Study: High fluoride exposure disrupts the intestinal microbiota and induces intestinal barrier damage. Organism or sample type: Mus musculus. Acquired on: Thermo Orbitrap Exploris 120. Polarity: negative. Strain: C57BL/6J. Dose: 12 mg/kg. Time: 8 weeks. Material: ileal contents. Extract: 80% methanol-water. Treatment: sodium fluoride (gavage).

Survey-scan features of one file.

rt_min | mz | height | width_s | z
3.90 | 597.321 | 4.3e5 | 2 | 1
3.90 | 243.123 | 2.8e6 | 2 | 1
3.90 | 563.380 | 2.0e6 | 2 | 1
3.90 | 347.206 | 5.4e5 | 4 | -
3.90 | 231.069 | 4.1e5 | 2 | -
3.90 | 328.158 | 4.0e5 | 2 | 1
3.91 | 539.321 | 8.4e5 | 3 | 1
3.91 | 365.232 | 7.7e5 | 3 | 1
3.91 | 580.432 | 6.2e5 | 4 | 1
3.91 | 361.222 | 4.2e5 | 8 | -
3.91 | 609.386 | 3.8e5 | 2 | 1
3.91 | 216.124 | 3.8e5 | 2 | -
3.91 | 519.343 | 7.4e5 | 2 | 1
3.91 | 501.252 | 6.9e5 | 2 | -
3.91 | 243.077 | 5.1e5 | 2 | -
3.92 | 87.009 | 1.7e6 | 58 | -
3.92 | 542.323 | 1.6e6 | 2 | 1
3.92 | 297.134 | 8.0e5 | 3 | 1
3.92 | 291.090 | 6.2e5 | 4 | -
3.92 | 455.264 | 2.8e6 | 3 | 1
3.92 | 530.256 | 9.5e5 | 2 | -
3.92 | 351.217 | 9.1e5 | 2 | 1
3.92 | 486.214 | 5.5e5 | 2 | 1
3.93 | 483.259 | 1.9e6 | 5 | -
3.93 | 480.295 | 1.6e6 | 2 | 1
3.93 | 569.335 | 1.2e6 | 2 | 1
3.93 | 343.211 | 1.1e6 | 3 | 1
3.93 | 254.139 | 4.8e5 | 3 | -
3.93 | 375.165 | 2.1e6 | 2 | 1
3.93 | 319.121 | 1.4e6 | 3 | 1
3.94 | 285.112 | 2.3e6 | 2 | 1
3.94 | 317.114 | 6.2e5 | 2 | 1
3.94 | 335.152 | 4.5e5 | 4 | -
3.94 | 863.468 | 3.9e5 | 1 | 1
3.94 | 427.233 | 6.2e5 | 3 | 1
3.94 | 270.134 | 5.4e5 | 2 | -
3.94 | 392.097 | 4.7e5 | 2 | 1
3.94 | 401.126 | 4.5e5 | 4 | -
3.94 | 529.336 | 4.3e5 | 5 | -
3.94 | 659.212 | 3.8e5 | 1 | -
3.94 | 245.139 | 3.8e5 | 2 | -
3.95 | 459.250 | 1.9e6 | 5 | 1
3.95 | 753.384 | 6.1e5 | 2 | 1
3.95 | 245.092 | 4.1e5 | 2 | -
3.95 | 848.560 | 3.8e5 | 4 | -
3.95 | 531.261 | 1.5e6 | 4 | 1
3.95 | 486.277 | 8.7e5 | 3 | -
3.95 | 559.258 | 5.0e5 | 17 | -
3.95 | 553.337 | 4.9e5 | 2 | -
3.95 | 558.255 | 4.4e5 | 2 | -
3.96 | 162.839 | 2.2e6 | 43 | -
3.96 | 844.393 | 1.6e6 | 3 | 1
3.96 | 345.170 | 1.1e6 | 2 | 1
3.96 | 472.237 | 5.2e5 | 3 | -
3.96 | 288.127 | 4.3e5 | 2 | -
3.96 | 507.258 | 8.5e5 | 3 | 1
3.96 | 393.193 | 8.3e5 | 3 | 1
3.96 | 954.559 | 7.9e5 | 2 | 1
3.96 | 561.365 | 6.2e5 | 2 | -
3.96 | 431.209 | 3.9e5 | 4 | -
3.96 | 676.335 | 3.9e5 | 5 | -
3.97 | 164.836 | 7.8e5 | 45 | -
3.97 | 940.571 | 7.6e5 | 7 | -
3.97 | 425.280 | 5.5e5 | 6 | -
3.97 | 534.280 | 5.4e5 | 4 | -
3.97 | 204.066 | 2.6e6 | 2 | 1
3.97 | 567.317 | 5.8e5 | 3 | -
3.97 | 378.158 | 4.4e5 | 2 | -
3.97 | 481.316 | 4.0e5 | 2 | -
3.97 | 160.842 | 2.3e6 | 42 | -
3.97 | 483.205 | 1.1e6 | 3 | 1
3.97 | 892.486 | 6.6e5 | 2 | 1
3.97 | 486.224 | 4.0e5 | 3 | -
3.98 | 187.097 | 3.3e6 | 3 | 1
3.98 | 273.170 | 9.3e5 | 4 | 1
3.98 | 243.123 | 1.5e6 | 3 | 1
3.98 | 388.178 | 1.2e6 | 2 | 1
3.98 | 557.277 | 7.1e5 | 3 | 1
3.99 | 330.174 | 1.1e6 | 2 | 1
3.99 | 482.257 | 5.8e5 | 3 | -
3.99 | 119.035 | 3.9e5 | 56 | -
3.99 | 587.306 | 7.8e5 | 3 | 1
4.00 | 615.331 | 1.2e6 | 2 | 1
4.00 | 551.332 | 3.8e5 | 1 | -
4.00 | 75.009 | 1.8e6 | 47 | -
4.00 | 397.222 | 5.4e5 | 2 | -
4.00 | 492.241 | 5.4e5 | 2 | -
4.00 | 656.364 | 4.1e5 | 2 | -
4.01 | 317.150 | 9.3e5 | 2 | 1
4.01 | 591.317 | 5.4e5 | 2 | -
4.01 | 623.343 | 4.0e5 | 2 | -
4.01 | 523.327 | 3.7e5 | 1 | -
4.01 | 582.271 | 1.5e6 | 7 | 1
4.01 | 235.064 | 1.0e6 | 2 | -
4.01 | 395.243 | 9.5e5 | 3 | -
4.01 | 332.153 | 9.5e5 | 3 | -
4.01 | 589.303 | 4.7e5 | 2 | -
4.01 | 535.288 | 4.1e5 | 4 | -
4.02 | 515.246 | 1.2e6 | 2 | -
4.02 | 365.232 | 1.1e6 | 4 | -
